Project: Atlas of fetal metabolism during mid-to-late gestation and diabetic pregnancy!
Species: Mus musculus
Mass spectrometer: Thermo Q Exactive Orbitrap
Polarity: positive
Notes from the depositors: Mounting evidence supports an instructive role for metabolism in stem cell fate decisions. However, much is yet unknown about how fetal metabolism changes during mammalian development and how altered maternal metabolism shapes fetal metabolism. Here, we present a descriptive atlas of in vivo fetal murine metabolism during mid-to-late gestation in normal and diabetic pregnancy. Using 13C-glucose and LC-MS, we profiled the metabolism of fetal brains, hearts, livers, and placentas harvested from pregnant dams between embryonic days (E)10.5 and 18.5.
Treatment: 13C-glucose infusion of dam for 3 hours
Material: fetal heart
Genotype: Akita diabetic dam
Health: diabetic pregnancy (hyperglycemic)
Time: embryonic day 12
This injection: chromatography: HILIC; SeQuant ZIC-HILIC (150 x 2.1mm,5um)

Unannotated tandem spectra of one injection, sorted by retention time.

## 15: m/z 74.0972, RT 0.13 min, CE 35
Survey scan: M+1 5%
**≤ 5 %** 74.061 74.116
**> 30 %** 74.097

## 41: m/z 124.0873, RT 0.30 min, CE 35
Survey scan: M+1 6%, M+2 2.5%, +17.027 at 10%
**≤ 5 %** 83.061
**> 30 %** 124.087

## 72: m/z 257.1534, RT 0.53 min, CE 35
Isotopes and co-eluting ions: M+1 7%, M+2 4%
**≤ 5 %** 194.118 194.137
**> 30 %** 212.095

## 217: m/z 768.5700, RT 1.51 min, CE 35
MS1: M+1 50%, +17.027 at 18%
**≤ 5 %** 57.071
**5–30 %** 184.074 263.047
**> 30 %** 319.110 375.173

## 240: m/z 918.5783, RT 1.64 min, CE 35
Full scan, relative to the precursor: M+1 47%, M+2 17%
**≤ 5 %** 295.109 413.056
**5–30 %** 83.050 147.117 239.047
**> 30 %** 337.024 393.087 469.118 525.181 581.244

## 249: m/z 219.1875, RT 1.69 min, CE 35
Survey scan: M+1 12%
**≤ 5 %** 219.103 219.144 219.150 219.222 219.260
**> 30 %** 219.188

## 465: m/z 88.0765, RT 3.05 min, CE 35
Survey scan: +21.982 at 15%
**5–30 %** 54.373 57.902 59.827 80.849
**> 30 %** 72.082

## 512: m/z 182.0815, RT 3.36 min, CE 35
**5–30 %** 119.999 154.087 164.071
**> 30 %** 129.055 182.082

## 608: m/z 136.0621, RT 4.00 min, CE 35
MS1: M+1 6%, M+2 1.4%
**≤ 5 %** 119.035
**> 30 %** 136.062

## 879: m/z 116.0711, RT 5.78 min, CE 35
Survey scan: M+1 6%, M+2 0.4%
**> 30 %** 70.066 116.071

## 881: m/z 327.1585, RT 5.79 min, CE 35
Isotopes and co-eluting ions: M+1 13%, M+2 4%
**> 30 %** 212.095

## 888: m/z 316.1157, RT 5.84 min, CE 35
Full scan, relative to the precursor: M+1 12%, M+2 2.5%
**5–30 %** 70.066
**> 30 %** 116.071

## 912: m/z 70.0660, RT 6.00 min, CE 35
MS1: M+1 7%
**≤ 5 %** 68.050
**> 30 %** 70.066

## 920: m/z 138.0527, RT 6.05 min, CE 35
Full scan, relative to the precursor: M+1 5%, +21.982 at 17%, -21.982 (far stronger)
**≤ 5 %** 52.046 78.088 92.975
**> 30 %** 138.053

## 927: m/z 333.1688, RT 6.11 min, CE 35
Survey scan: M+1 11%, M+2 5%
**> 30 %** 212.095

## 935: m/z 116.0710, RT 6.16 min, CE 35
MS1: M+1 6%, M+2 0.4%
**> 30 %** 70.066 116.071

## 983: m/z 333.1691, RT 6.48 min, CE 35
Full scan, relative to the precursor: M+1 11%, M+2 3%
**> 30 %** 212.096

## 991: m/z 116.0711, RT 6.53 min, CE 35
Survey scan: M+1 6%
**> 30 %** 70.066 116.071

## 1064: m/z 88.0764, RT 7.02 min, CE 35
**5–30 %** 53.509
**> 30 %** 72.082

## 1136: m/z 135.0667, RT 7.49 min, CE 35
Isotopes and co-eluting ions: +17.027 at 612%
**> 30 %** 58.290 62.992 66.519 83.000 91.288 97.555 118.774

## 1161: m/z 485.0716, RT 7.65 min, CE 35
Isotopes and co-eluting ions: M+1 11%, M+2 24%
**5–30 %** 126.022
**> 30 %** 110.028

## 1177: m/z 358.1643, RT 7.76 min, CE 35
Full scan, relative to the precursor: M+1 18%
**> 30 %** 212.095

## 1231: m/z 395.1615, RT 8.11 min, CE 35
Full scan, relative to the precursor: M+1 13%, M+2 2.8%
**≤ 5 %** 86.097
**> 30 %** 184.074

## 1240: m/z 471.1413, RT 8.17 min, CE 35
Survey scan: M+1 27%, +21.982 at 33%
**5–30 %** 86.097
**> 30 %** 184.074

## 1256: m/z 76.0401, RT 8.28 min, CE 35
**≤ 5 %** 61.124
**5–30 %** 58.066 64.053
**> 30 %** 76.040

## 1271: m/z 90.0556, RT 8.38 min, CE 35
**5–30 %** 90.056
**> 30 %** 72.082

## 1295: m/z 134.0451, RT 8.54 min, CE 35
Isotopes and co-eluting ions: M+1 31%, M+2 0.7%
**5–30 %** 116.035 134.045
**> 30 %** 74.024 88.040

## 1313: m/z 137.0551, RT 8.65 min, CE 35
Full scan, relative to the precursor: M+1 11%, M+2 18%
**> 30 %** 54.074 96.045

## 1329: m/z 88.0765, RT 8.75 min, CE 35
**5–30 %** 50.744 52.839 57.339 73.066 80.990
**> 30 %** 72.082

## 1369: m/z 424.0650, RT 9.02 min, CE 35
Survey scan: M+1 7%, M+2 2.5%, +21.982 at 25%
**> 30 %** 142.027

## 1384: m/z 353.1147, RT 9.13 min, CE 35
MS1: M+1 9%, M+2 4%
**> 30 %** 212.096

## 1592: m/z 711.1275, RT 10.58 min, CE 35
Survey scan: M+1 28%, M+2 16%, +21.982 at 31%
**≤ 5 %** 145.062
**5–30 %** 130.050 131.046 179.049 181.061 199.072 209.005 211.021 265.032 288.065 355.075
**> 30 %** 177.033 231.044 235.021

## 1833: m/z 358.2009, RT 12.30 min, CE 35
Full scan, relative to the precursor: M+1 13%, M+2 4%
**> 30 %** 212.095

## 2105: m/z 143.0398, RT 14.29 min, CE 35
**≤ 5 %** 85.066 90.090 98.061 124.938 143.040
**5–30 %** 97.008
**> 30 %** 120.024

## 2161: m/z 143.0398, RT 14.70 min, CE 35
**≤ 5 %** 105.004
**5–30 %** 97.008
**> 30 %** 120.024

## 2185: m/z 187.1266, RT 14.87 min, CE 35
**≤ 5 %** 160.965
**5–30 %** 83.087 88.022 187.128
**> 30 %** 128.954

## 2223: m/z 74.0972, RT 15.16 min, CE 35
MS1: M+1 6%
**≤ 5 %** 57.469 57.840 66.006
**> 30 %** 74.097

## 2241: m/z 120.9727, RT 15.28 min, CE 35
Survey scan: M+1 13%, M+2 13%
**> 30 %** 55.038 55.696 57.805 65.256 69.470 74.176 78.546 79.486 80.093 102.241 108.667

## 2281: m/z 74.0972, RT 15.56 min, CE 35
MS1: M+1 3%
**≤ 5 %** 51.831 66.290
**> 30 %** 74.097

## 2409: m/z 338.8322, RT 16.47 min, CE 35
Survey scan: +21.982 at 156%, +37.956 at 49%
**5–30 %** 160.902
**> 30 %** 176.876

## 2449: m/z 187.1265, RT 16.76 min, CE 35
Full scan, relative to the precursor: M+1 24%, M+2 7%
**5–30 %** 53.074 83.086 128.954 160.833 162.900
**> 30 %** 88.022 146.926 187.127

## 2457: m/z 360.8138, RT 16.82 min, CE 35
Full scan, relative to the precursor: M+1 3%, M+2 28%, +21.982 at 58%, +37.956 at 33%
**5–30 %** 160.902
**> 30 %** 176.876

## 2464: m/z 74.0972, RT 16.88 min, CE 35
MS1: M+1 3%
**≤ 5 %** 51.692 54.564
**> 30 %** 74.097

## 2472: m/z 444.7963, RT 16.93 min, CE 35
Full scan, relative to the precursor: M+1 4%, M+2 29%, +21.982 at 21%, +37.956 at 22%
**≤ 5 %** 178.874 282.841
**5–30 %** 160.901
**> 30 %** 176.876

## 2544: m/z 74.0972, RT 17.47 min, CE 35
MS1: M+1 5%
**≤ 5 %** 50.473 50.475 51.005 53.612
**> 30 %** 74.097

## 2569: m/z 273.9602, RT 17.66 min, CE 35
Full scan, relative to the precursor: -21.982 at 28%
**> 30 %** 70.914 245.155 248.305 256.935

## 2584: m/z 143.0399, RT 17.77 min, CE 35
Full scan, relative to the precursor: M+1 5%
**≤ 5 %** 143.040
**5–30 %** 97.008
**> 30 %** 120.024

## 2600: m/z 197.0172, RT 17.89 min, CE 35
**≤ 5 %** 66.021 104.996
**5–30 %** 132.966 150.977 168.987 192.012
**> 30 %** 174.002 174.985

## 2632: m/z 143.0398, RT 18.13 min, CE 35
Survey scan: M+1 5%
**≤ 5 %** 97.102 102.014
**5–30 %** 97.008 143.040
**> 30 %** 120.024

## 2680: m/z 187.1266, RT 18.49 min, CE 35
**≤ 5 %** 52.939 59.090 68.984 70.969 80.027 109.109 137.041 172.812
**5–30 %** 83.086 187.128
**> 30 %** 88.022 128.954

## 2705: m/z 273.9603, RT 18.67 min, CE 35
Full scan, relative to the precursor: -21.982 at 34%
**> 30 %** 57.083 66.367 91.286 107.660 256.934

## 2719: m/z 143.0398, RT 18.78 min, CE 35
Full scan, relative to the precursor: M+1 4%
**≤ 5 %** 143.040
**5–30 %** 97.008
**> 30 %** 120.024

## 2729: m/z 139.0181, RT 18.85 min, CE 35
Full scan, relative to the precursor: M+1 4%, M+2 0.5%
**≤ 5 %** 56.992
**5–30 %** 97.992 111.056 116.002 134.013
**> 30 %** 56.966

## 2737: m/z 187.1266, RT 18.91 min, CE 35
**≤ 5 %** 55.023 104.000 123.887
**5–30 %** 83.087 187.128
**> 30 %** 88.022 128.954

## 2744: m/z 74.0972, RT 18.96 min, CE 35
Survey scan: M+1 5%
**≤ 5 %** 52.447 52.479 59.310 64.197 65.887 66.128 66.695 67.536 70.198
**> 30 %** 74.097

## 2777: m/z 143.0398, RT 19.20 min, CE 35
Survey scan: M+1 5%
**≤ 5 %** 143.040
**5–30 %** 97.008
**> 30 %** 120.024

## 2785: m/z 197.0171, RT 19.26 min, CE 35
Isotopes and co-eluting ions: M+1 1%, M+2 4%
**≤ 5 %** 132.967 173.959 192.996
**5–30 %** 150.977 168.988 192.012
**> 30 %** 174.001 174.985

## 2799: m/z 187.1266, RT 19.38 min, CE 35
**≤ 5 %** 54.030 64.946
**5–30 %** 83.086 127.155 160.965 187.127
**> 30 %** 88.022 128.954

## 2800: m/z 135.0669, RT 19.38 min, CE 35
**5–30 %** 52.299 73.066 82.848 83.198 91.287 94.620 97.281 100.143
**> 30 %** 88.059 135.067

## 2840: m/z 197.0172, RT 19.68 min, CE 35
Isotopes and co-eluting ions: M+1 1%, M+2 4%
**≤ 5 %** 156.975
**5–30 %** 132.966 150.977 168.988 192.012
**> 30 %** 174.001 174.985
